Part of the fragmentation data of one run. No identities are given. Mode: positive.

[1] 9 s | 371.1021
pic 355.0704 / 1000 | pic 340.8506 / 455 | pic 343.0318 / 181 | pic 270.1335 / 176 | pic 200.1070 / 168 | pic 352.8262 / 164 | pic 120.0590 / 157 | pic 94.8618 / 148 | pic 142.8807 / 101 | pic 325.0220 / 96 | pic 340.8967 / 93 | pic 324.9058 / 80 | pic 168.0864 / 73 | pic 340.7959 / 73 | pic 363.8747 / 59 | pic 279.8453 / 58 | pic 93.9931 / 56 | pic 339.3430 / 54 | pic 173.8028 / 52 | pic 327.1407 / 51 | pic 196.9085 / 50

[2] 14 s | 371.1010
pic 355.0701 / 1000 | pic 340.8307 / 374 | pic 283.6850 / 211 | pic 343.0371 / 130 | pic 200.1090 / 116 | pic 340.7803 / 88 | pic 324.9934 / 84 | pic 352.8383 / 80 | pic 340.7302 / 77 | pic 340.9406 / 75 | pic 270.1487 / 75 | pic 270.1211 / 73 | pic 325.1817 / 69 | pic 168.0898 / 63 | pic 343.8630 / 59 | pic 307.3571 / 55 | pic 196.7955 / 53 | pic 120.0763 / 53 | pic 348.9275 / 52 | pic 279.9236 / 52 | pic 340.8817 / 52 | pic 120.0601 / 50

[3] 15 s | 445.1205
pic 429.0889 / 1000 | pic 340.8350 / 412 | pic 270.1275 / 187 | pic 340.8076 / 183 | pic 343.0293 / 168 | pic 200.1090 / 168 | pic 352.8190 / 154 | pic 142.8769 / 132 | pic 196.8049 / 131 | pic 324.9972 / 108 | pic 120.0557 / 104 | pic 409.1815 / 101 | pic 281.3152 / 97 | pic 348.9091 / 88 | pic 340.9407 / 87 | pic 168.0870 / 78 | pic 239.2813 / 73 | pic 324.8559 / 71 | pic 324.8303 / 68 | pic 282.7585 / 62 | pic 176.2000 / 55

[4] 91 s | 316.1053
pic 203.0486 / 1000 | pic 213.0694 / 540 | pic 200.1068 / 131 | pic 270.1407 / 86 | pic 120.0622 / 80 | pic 196.8183 / 69 | pic 196.7922 / 56 | pic 94.8643 / 51 | pic 168.0833 / 47 | pic 142.8829 / 46 | pic 94.8586 / 45 | pic 298.1071 / 43 | pic 158.0292 / 41

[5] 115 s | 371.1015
pic 355.0702 / 1000 | pic 340.7592 / 255 | pic 340.7983 / 177 | pic 270.1339 / 151 | pic 352.8250 / 125 | pic 196.8233 / 124 | pic 200.1068 / 123 | pic 343.0281 / 122 | pic 94.8622 / 102 | pic 168.0843 / 100 | pic 120.0599 / 96 | pic 348.9442 / 94 | pic 340.6715 / 77 | pic 196.8068 / 73 | pic 196.7651 / 68 | pic 142.8805 / 62 | pic 325.2339 / 61 | pic 196.9017 / 60 | pic 325.0510 / 56 | pic 196.9799 / 49 | pic 341.0051 / 47 | pic 172.8852 / 47

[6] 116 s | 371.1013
pic 355.0700 / 1000 | pic 340.7780 / 270 | pic 352.7818 / 144 | pic 200.1079 / 136 | pic 270.0998 / 127 | pic 120.0448 / 127 | pic 340.8322 / 107 | pic 343.0347 / 101 | pic 196.9112 / 91 | pic 196.8313 / 83 | pic 142.8628 / 78 | pic 168.0884 / 78 | pic 348.9441 / 75 | pic 196.8518 / 70 | pic 196.9900 / 61 | pic 325.2809 / 61 | pic 159.0731 / 55 | pic 196.9326 / 52 | pic 325.2274 / 48 | pic 138.9185 / 48 | pic 282.0778 / 47 | pic 325.0478 / 45

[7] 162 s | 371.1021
pic 355.0699 / 1000 | pic 340.8139 / 235 | pic 340.7884 / 172 | pic 200.1018 / 139 | pic 343.0243 / 108 | pic 352.8193 / 99 | pic 270.1324 / 96 | pic 196.8151 / 94 | pic 120.0569 / 78 | pic 340.6853 / 77 | pic 168.0844 / 69 | pic 196.8973 / 64 | pic 249.8364 / 59 | pic 325.2218 / 57 | pic 94.8579 / 56 | pic 120.0676 / 56 | pic 325.0328 / 55 | pic 142.8795 / 53 | pic 94.8706 / 48 | pic 131.8261 / 44 | pic 243.9821 / 42 | pic 283.2500 / 41

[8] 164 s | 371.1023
pic 355.0700 / 1000 | pic 340.7756 / 226 | pic 340.8047 / 174 | pic 270.1202 / 133 | pic 200.1019 / 118 | pic 352.8091 / 107 | pic 120.0537 / 107 | pic 343.0305 / 102 | pic 142.8728 / 92 | pic 94.8575 / 87 | pic 196.8065 / 85 | pic 340.6701 / 70 | pic 325.0034 / 65 | pic 196.8901 / 59 | pic 324.9257 / 49 | pic 348.9365 / 46 | pic 341.0100 / 45 | pic 168.0860 / 45 | pic 325.0992 / 42

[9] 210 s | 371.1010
pic 355.0704 / 1000 | pic 340.8154 / 343 | pic 200.1012 / 120 | pic 343.0275 / 113 | pic 196.7652 / 79 | pic 196.8680 / 75 | pic 270.1362 / 72 | pic 352.8090 / 69 | pic 325.1187 / 69 | pic 196.7872 / 66 | pic 352.8334 / 64 | pic 340.7655 / 64 | pic 196.7963 / 63 | pic 270.1097 / 60 | pic 170.9803 / 56 | pic 173.0783 / 52 | pic 196.9441 / 52 | pic 120.0567 / 52 | pic 353.2337 / 51 | pic 94.8599 / 51 | pic 196.8404 / 50 | pic 283.7871 / 49

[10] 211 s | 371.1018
pic 355.0699 / 1000 | pic 340.8067 / 375 | pic 270.1192 / 168 | pic 196.7742 / 166 | pic 343.0322 / 160 | pic 200.1008 / 158 | pic 352.8075 / 142 | pic 120.0533 / 133 | pic 94.8570 / 117 | pic 196.8553 / 97 | pic 325.1371 / 94 | pic 168.0871 / 76 | pic 142.8730 / 69 | pic 196.9375 / 63 | pic 196.8238 / 61 | pic 352.8689 / 60 | pic 248.1867 / 59 | pic 282.8778 / 58 | pic 233.9703 / 55 | pic 219.9523 / 54 | pic 163.0708 / 53 | pic 325.3189 / 52

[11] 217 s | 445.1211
pic 429.0891 / 1000 | pic 340.7866 / 491 | pic 200.1020 / 165 | pic 341.0163 / 135 | pic 270.1777 / 129 | pic 352.8824 / 122 | pic 168.0850 / 109 | pic 196.8456 / 108 | pic 409.2660 / 105 | pic 120.0708 / 105 | pic 343.0292 / 100 | pic 196.7984 / 94 | pic 196.7688 / 93 | pic 270.1487 / 87 | pic 340.8445 / 84 | pic 340.7286 / 82 | pic 348.9330 / 76 | pic 142.9402 / 69 | pic 325.1194 / 66 | pic 196.1037 / 64 | pic 196.9333 / 64 | pic 175.8344 / 62

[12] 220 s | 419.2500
pic 210.1286 / 1000 | pic 192.0957 / 287 | pic 193.1018 / 128 | pic 191.0894 / 74

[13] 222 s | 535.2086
pic 210.1286 / 1000 | pic 192.0960 / 251 | pic 193.1022 / 115 | pic 340.8130 / 95 | pic 191.0895 / 62 | pic 466.8901 / 51

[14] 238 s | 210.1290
pic 192.0958 / 1000 | pic 193.1023 / 567 | pic 191.0892 / 226 | pic 120.0508 / 105 | pic 200.1016 / 104 | pic 70.8787 / 104 | pic 70.9216 / 90 | pic 196.8557 / 87 | pic 196.7682 / 80 | pic 196.7749 / 80 | pic 94.8548 / 74 | pic 142.8693 / 72 | pic 70.8959 / 70 | pic 168.0904 / 62 | pic 70.9131 / 59 | pic 196.8347 / 53 | pic 70.8906 / 48 | pic 70.8851 / 42 | pic 70.9084 / 40

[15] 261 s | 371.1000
pic 355.0703 / 1000 | pic 340.7949 / 497 | pic 270.1127 / 204 | pic 352.7980 / 195 | pic 200.1021 / 175 | pic 343.0309 / 150 | pic 340.7474 / 144 | pic 325.1329 / 134 | pic 120.0502 / 129 | pic 340.8405 / 123 | pic 142.8703 / 112 | pic 348.9189 / 100 | pic 325.2765 / 95 | pic 170.9725 / 95 | pic 196.8319 / 95 | pic 261.8260 / 90 | pic 325.3336 / 86 | pic 196.8953 / 85 | pic 282.7550 / 82 | pic 196.8098 / 74 | pic 343.1280 / 72 | pic 196.9124 / 71

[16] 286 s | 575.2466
pic 391.1562 / 1000 | pic 340.8334 / 196 | pic 571.5005 / 85 | pic 466.9022 / 84 | pic 200.0983 / 71 | pic 409.1710 / 66 | pic 343.0301 / 61 | pic 196.8241 / 48 | pic 196.7778 / 42 | pic 270.1426 / 40

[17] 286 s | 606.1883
pic 422.0979 / 1000 | pic 340.8086 / 453 | pic 571.4636 / 223 | pic 466.8888 / 189 | pic 352.7927 / 171 | pic 200.0987 / 163 | pic 343.0219 / 161 | pic 270.1077 / 152 | pic 474.9278 / 117 | pic 480.1868 / 105 | pic 196.8044 / 103 | pic 409.1596 / 101 | pic 196.8766 / 101 | pic 350.1110 / 86 | pic 196.8538 / 83 | pic 340.9175 / 82 | pic 325.1618 / 80 | pic 348.9254 / 73 | pic 325.2110 / 68 | pic 406.1682 / 67 | pic 488.1938 / 61 | pic 340.7576 / 60

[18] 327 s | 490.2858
pic 473.2593 / 1000 | pic 340.8553 / 375 | pic 270.1414 / 158 | pic 466.9018 / 154 | pic 200.0946 / 143 | pic 352.8395 / 141 | pic 120.0641 / 109 | pic 409.2081 / 101 | pic 343.0290 / 100 | pic 196.8280 / 95 | pic 348.9250 / 85 | pic 474.9290 / 81 | pic 196.7934 / 81 | pic 196.7793 / 75 | pic 340.9599 / 72 | pic 480.2469 / 69 | pic 325.0587 / 65 | pic 196.8595 / 60 | pic 324.9378 / 59 | pic 142.8846 / 58 | pic 246.0389 / 55 | pic 359.1893 / 55

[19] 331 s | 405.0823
pic 229.0499 / 1000 | pic 340.8401 / 329 | pic 343.0323 / 112 | pic 200.0938 / 105 | pic 270.1353 / 103 | pic 340.7962 / 99 | pic 352.8302 / 93 | pic 196.8107 / 77 | pic 196.7673 / 77 | pic 325.2112 / 76 | pic 196.8507 / 66 | pic 383.9040 / 63 | pic 120.0578 / 62 | pic 142.8799 / 59 | pic 348.9364 / 59 | pic 196.9277 / 59 | pic 325.0839 / 58 | pic 340.9442 / 53 | pic 325.1331 / 52 | pic 142.8895 / 48 | pic 172.8851 / 46 | pic 199.2099 / 43

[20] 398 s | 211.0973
pic 193.0862 / 1000 | pic 200.0963 / 176 | pic 196.8662 / 126 | pic 190.9856 / 117 | pic 196.7729 / 109 | pic 94.8660 / 108 | pic 120.0644 / 107 | pic 70.9208 / 104 | pic 196.8128 / 100 | pic 70.9016 / 99 | pic 70.9132 / 90 | pic 196.8810 / 88 | pic 191.0018 / 88 | pic 70.8771 / 87 | pic 70.8846 / 82 | pic 131.8286 / 77 | pic 190.9679 / 73 | pic 196.9476 / 70 | pic 131.8705 / 68 | pic 196.9609 / 67 | pic 191.0143 / 66 | pic 70.8950 / 64

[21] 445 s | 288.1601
pic 204.0739 / 1000 | pic 203.0704 / 392 | pic 200.0937 / 212 | pic 70.8851 / 198 | pic 70.9286 / 184 | pic 70.8916 / 181 | pic 70.9221 / 172 | pic 70.9457 / 168 | pic 196.9505 / 168 | pic 70.9115 / 150 | pic 70.9050 / 144 | pic 196.8566 / 140 | pic 197.0307 / 140 | pic 270.1526 / 134 | pic 196.7781 / 123 | pic 197.1097 / 102 | pic 94.8643 / 101 | pic 70.9630 / 97 | pic 271.2038 / 95 | pic 196.7956 / 87 | pic 94.8716 / 87 | pic 120.0629 / 85

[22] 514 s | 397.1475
pic 325.1264 / 1000 | pic 340.8562 / 376 | pic 352.8222 / 152 | pic 270.1297 / 138 | pic 200.0939 / 137 | pic 343.0376 / 131 | pic 196.9960 / 124 | pic 196.9179 / 124 | pic 196.8548 / 115 | pic 196.9037 / 104 | pic 196.8032 / 89 | pic 197.0763 / 74 | pic 196.8855 / 74 | pic 142.8772 / 71 | pic 196.8137 / 70 | pic 120.0580 / 67 | pic 131.8545 / 66 | pic 325.4023 / 62 | pic 340.7979 / 62 | pic 95.9957 / 60 | pic 278.9141 / 59 | pic 383.9528 / 56

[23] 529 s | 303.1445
pic 243.1494 / 1000 | pic 285.1599 / 199 | pic 70.8772 / 167 | pic 70.9223 / 162 | pic 200.0933 / 141 | pic 196.8269 / 140 | pic 270.1021 / 136 | pic 70.8918 / 128 | pic 70.9398 / 114 | pic 196.9488 / 107 | pic 131.8256 / 100 | pic 70.9082 / 97 | pic 120.0464 / 93 | pic 70.9359 / 93 | pic 70.8989 / 89 | pic 196.8866 / 86 | pic 166.0869 / 86 | pic 288.1436 / 86 | pic 70.8837 / 78 | pic 196.9268 / 78 | pic 197.0381 / 77 | pic 142.8643 / 76

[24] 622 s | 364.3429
pic 347.3158 / 1000 | pic 340.9148 / 499 | pic 270.1401 / 240 | pic 343.0195 / 190 | pic 200.0877 / 190 | pic 352.8359 / 172 | pic 196.9065 / 170 | pic 196.8000 / 159 | pic 120.0624 / 142 | pic 196.9812 / 134 | pic 196.8221 / 133 | pic 94.8645 / 131 | pic 168.0789 / 125 | pic 131.8920 / 118 | pic 197.0558 / 118 | pic 196.8483 / 116 | pic 142.8852 / 111 | pic 172.8903 / 97 | pic 348.9288 / 88 | pic 196.8710 / 82 | pic 131.8502 / 81 | pic 340.8618 / 77

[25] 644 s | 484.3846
pic 467.3579 / 1000 | pic 340.9182 / 506 | pic 466.8959 / 237 | pic 200.0887 / 215 | pic 352.8056 / 199 | pic 409.1772 / 176 | pic 270.1192 / 169 | pic 343.0265 / 164 | pic 196.8929 / 149 | pic 480.2101 / 148 | pic 196.9751 / 139 | pic 120.0524 / 139 | pic 341.0263 / 130 | pic 196.7630 / 130 | pic 142.8732 / 129 | pic 340.9656 / 120 | pic 196.7927 / 118 | pic 474.9288 / 111 | pic 196.8713 / 111 | pic 131.8394 / 108 | pic 196.8245 / 107 | pic 197.0533 / 106

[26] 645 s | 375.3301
pic 313.2376 / 1000 | pic 340.9169 / 333 | pic 211.2057 / 163 | pic 343.0256 / 140 | pic 352.8230 / 130 | pic 196.7914 / 127 | pic 270.1332 / 118 | pic 196.9054 / 115 | pic 120.0585 / 111 | pic 196.8372 / 97 | pic 200.0877 / 95 | pic 196.8658 / 86 | pic 131.8499 / 79 | pic 94.8609 / 78 | pic 196.9829 / 77 | pic 348.9386 / 77 | pic 142.8798 / 68 | pic 197.0631 / 62 | pic 325.2927 / 57 | pic 139.8500 / 52 | pic 341.1375 / 52 | pic 183.0184 / 51

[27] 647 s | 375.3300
pic 313.2376 / 1000 | pic 340.9192 / 471 | pic 211.2054 / 212 | pic 196.7953 / 204 | pic 270.1424 / 194 | pic 200.0881 / 169 | pic 352.8405 / 166 | pic 343.0109 / 147 | pic 196.8929 / 147 | pic 120.0644 / 138 | pic 94.8659 / 122 | pic 142.8856 / 121 | pic 131.8426 / 121 | pic 196.9351 / 105 | pic 196.9746 / 102 | pic 168.0744 / 101 | pic 348.9152 / 95 | pic 340.9759 / 89 | pic 196.7753 / 85 | pic 196.8521 / 84 | pic 325.3444 / 81 | pic 197.0535 / 80

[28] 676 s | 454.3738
pic 437.3480 / 1000 | pic 340.9003 / 338 | pic 352.8214 / 137 | pic 200.0869 / 125 | pic 196.7892 / 120 | pic 270.1277 / 118 | pic 196.8970 / 117 | pic 196.8357 / 102 | pic 409.1855 / 95 | pic 120.0568 / 93 | pic 343.0229 / 92 | pic 196.9771 / 78 | pic 131.8435 / 78 | pic 348.9325 / 75 | pic 142.8782 / 73 | pic 196.9502 / 65 | pic 197.0541 / 58 | pic 197.0161 / 53 | pic 168.0838 / 46 | pic 305.1386 / 45 | pic 250.1062 / 44 | pic 177.9359 / 43

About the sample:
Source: Homo sapiens
Acquired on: LTQ Orbitrap
Study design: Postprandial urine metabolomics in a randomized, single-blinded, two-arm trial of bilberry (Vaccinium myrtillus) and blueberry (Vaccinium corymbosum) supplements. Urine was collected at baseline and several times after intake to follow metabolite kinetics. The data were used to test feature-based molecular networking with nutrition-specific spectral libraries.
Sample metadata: material: urine; time: 240 min; method: positive ionization, DDA, LTQ Orbitrap; treatment: blueberry (Vaccinium corymbosum) supplement
Dataset: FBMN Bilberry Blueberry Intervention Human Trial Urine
